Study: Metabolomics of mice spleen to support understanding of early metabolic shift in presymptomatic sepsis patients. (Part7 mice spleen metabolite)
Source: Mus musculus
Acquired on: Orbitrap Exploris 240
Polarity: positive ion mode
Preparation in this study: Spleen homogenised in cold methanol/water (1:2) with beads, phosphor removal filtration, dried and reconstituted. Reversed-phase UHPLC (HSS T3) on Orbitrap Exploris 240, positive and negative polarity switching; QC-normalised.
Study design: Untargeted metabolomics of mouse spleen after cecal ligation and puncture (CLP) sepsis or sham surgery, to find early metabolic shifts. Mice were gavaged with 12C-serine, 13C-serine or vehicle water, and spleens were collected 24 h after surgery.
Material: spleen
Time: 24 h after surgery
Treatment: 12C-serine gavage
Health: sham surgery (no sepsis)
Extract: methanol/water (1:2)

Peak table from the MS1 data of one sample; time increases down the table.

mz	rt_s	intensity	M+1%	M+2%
361.222	573	2.0e5	-	-
280.225	573	2.6e5	-	-
528.411	573	2.5e5	-	-
440.358	574	3.5e5	-	-
484.384	574	3.2e5	-	-
408.253	574	1.7e5	-	-
291.253	575	1.0e6	18	-
680.425	575	7.1e5	37	-
600.468	575	5.3e5	39	-
308.279	575	4.8e5	-	-
396.332	575	3.7e5	-	-
352.306	575	3.1e5	-	-
335.279	575	3.1e5	-	-
433.776	575	2.5e5	45	-
494.324	575	1.0e6	27	-
284.331	575	6.0e5	23	-
477.301	576	1.7e6	58	-
936.568	576	5.0e5	62	-
593.442	576	2.7e5	-	-
892.542	577	7.2e5	52	19
330.337	577	5.6e5	-	-
253.216	577	1.8e5	-	-
285.206	577	1.4e6	16	-
455.288	577	1.0e6	58	-
724.451	577	4.7e5	38	-
341.172	577	2.4e5	-	-
644.495	577	2.2e5	-	-
250.178	577	2.2e5	-	-
298.274	577	1.9e5	-	-
848.516	578	1.1e6	54	20
433.274	578	4.0e5	-	-
320.243	578	2.1e5	-	-
593.944	578	1.7e5	-	-
241.216	579	2.0e5	-	-
768.479	579	2.0e5	-	-
452.280	579	1.9e5	-	-
804.489	579	1.4e6	47	14
422.311	579	1.2e6	23	-
387.274	579	2.3e5	-	-
760.463	580	1.3e6	51	14
405.285	580	8.4e5	24	-
375.290	580	5.3e5	37	-
217.143	581	1.5e6	12	-
203.128	581	1.4e6	14	-
185.117	581	1.0e6	12	-
231.159	581	7.7e5	-	-
199.133	581	2.2e5	-	-
139.112	581	1.9e5	-	-
716.437	581	1.2e6	44	12
397.304	581	3.8e5	51	-
672.411	582	1.0e6	41	-
628.385	583	8.3e5	35	-
318.264	583	5.9e5	18	-
584.358	584	5.5e5	36	-
310.207	584	3.1e5	-	-
325.178	584	2.1e5	-	-
177.112	584	1.6e5	-	-
540.332	584	4.1e5	34	-
496.306	584	2.7e5	-	-
394.329	584	2.7e5	-	-
372.347	585	3.6e5	34	-
444.363	585	1.7e5	-	-
343.296	586	1.9e5	-	-
267.194	588	1.7e5	-	-
406.121	588	2.8e5	-	-
227.201	589	3.1e5	-	-
571.429	591	2.4e5	78	-
383.141	591	2.2e5	-	-
214.217	592	2.4e5	-	-
343.332	594	7.1e5	20	-
289.237	595	1.7e5	-	-
285.242	597	3.0e5	20	-
243.195	597	1.7e5	-	-
329.211	598	1.9e5	-	-
276.290	598	1.7e5	-	-
568.340	598	7.6e5	30	-
463.131	599	1.2e6	40	22
480.157	599	3.5e5	43	-
371.101	599	3.4e5	32	-
223.064	599	2.2e5	-	-
167.055	599	2.0e5	-	-
297.083	600	3.2e5	-	-
445.120	600	3.1e5	37	-
566.322	602	2.4e5	-	-
402.358	602	1.8e6	25	-
272.258	603	1.4e6	18	-
353.230	603	3.9e5	-	-
294.240	603	3.5e5	-	-
367.251	603	1.8e5	-	-
549.416	607	2.1e5	-	-
360.362	608	2.3e5	-	-
228.232	609	9.3e5	15	-
250.214	609	1.6e5	-	-
299.258	611	7.1e5	22	-
313.274	612	5.0e5	20	-
261.242	615	6.0e5	-	-
320.316	615	1.9e5	-	-
363.172	617	8.0e5	22	-
385.154	617	3.9e5	25	-
194.115	617	4.4e5	-	-
283.263	618	3.8e5	26	-
527.403	618	1.8e5	60	-
544.340	621	3.8e5	35	-
520.339	624	2.9e5	-	-
299.258	625	3.5e5	-	-
694.496	625	2.1e5	-	-
364.342	627	5.5e5	23	-
471.236	627	5.4e5	20	-
444.299	627	3.6e5	-	-
449.254	627	3.4e5	-	-
487.210	627	2.3e5	-	-
347.316	627	1.7e5	-	-
371.101	628	3.7e5	31	17
87.084	628	1.9e5	-	-
228.232	630	4.1e5	14	-
314.269	631	1.9e5	-	-
644.495	634	4.0e5	-	-
600.468	635	5.0e5	-	-
488.325	636	9.2e5	22	-
408.368	636	6.6e5	23	-
379.238	636	4.7e5	28	-
515.262	636	3.2e5	30	-
493.281	636	3.1e5	-	-
250.086	636	3.0e5	-	-
531.237	636	1.6e5	-	-
556.442	636	6.1e5	-	-
362.212	636	1.9e5	-	-
241.216	636	1.9e5	-	-
173.117	638	2.6e5	-	-
172.133	638	8.4e5	10	-
194.115	638	6.8e5	-	-
188.128	638	2.5e5	-	-
325.235	639	1.4e6	20	-
303.253	639	6.1e5	-	-
285.242	639	5.9e5	14	-
424.363	640	3.4e5	-	-
727.451	642	1.8e5	105	-
261.221	642	2.0e5	-	-
279.232	642	1.8e5	-	-
732.546	642	1.8e5	-	-
532.351	643	7.8e5	30	-
452.395	644	7.2e5	25	-
688.521	644	3.2e5	35	-
705.437	644	2.9e5	91	-
401.338	644	1.9e5	-	-
644.494	645	4.0e5	36	-
683.424	646	4.1e5	91	-
601.471	646	1.8e5	-	-
661.411	647	4.8e5	77	-
557.445	648	2.0e5	-	-
639.398	648	5.6e5	89	-
576.378	650	3.4e5	-	-
640.401	650	2.9e5	-	-
496.421	650	7.7e5	25	-
617.385	650	7.3e5	75	-
512.416	650	5.6e5	32	-
468.389	651	5.4e5	-	-
485.356	651	2.1e5	-	-
595.371	652	9.6e5	70	-
336.326	653	3.3e5	32	-
463.342	653	1.6e5	75	-
441.330	653	1.6e5	-	-
573.358	655	1.0e6	69	-
551.345	656	9.1e5	71	-
540.447	657	4.1e5	31	-
620.404	657	2.5e5	33	-
399.359	657	5.0e5	26	-
529.332	659	8.5e5	58	-
584.437	659	2.2e5	33	-
776.574	659	1.8e5	49	-
732.547	660	3.3e5	38	-
507.319	661	6.5e5	63	-
584.473	661	2.0e5	47	-
253.214	662	6.4e5	16	-
688.521	662	4.7e5	40	-
255.232	662	4.3e5	-	-
368.425	662	3.6e5	-	-
237.221	662	1.6e5	-	-
644.494	663	6.0e5	37	-
485.306	663	3.8e5	21	-
952.578	663	2.3e5	57	-
496.384	663	2.1e5	-	-
87.084	663	1.8e5	-	-
71.086	664	2.4e5	-	-
698.264	665	9.6e5	36	-
600.468	665	7.2e5	36	-
908.552	665	3.5e5	67	19
413.266	666	1.1e6	27	-
429.240	666	1.9e5	-	-
496.340	666	1.8e5	-	-
556.442	667	8.9e5	35	-
660.308	667	8.3e5	-	-
358.368	667	1.7e5	-	-
312.362	667	1.7e5	-	-
864.526	668	4.6e5	47	-
628.463	668	2.3e5	32	-
686.439	668	1.7e5	-	-
512.416	669	1.1e6	28	-
678.338	669	4.5e5	-	-
820.500	670	4.4e5	62	-
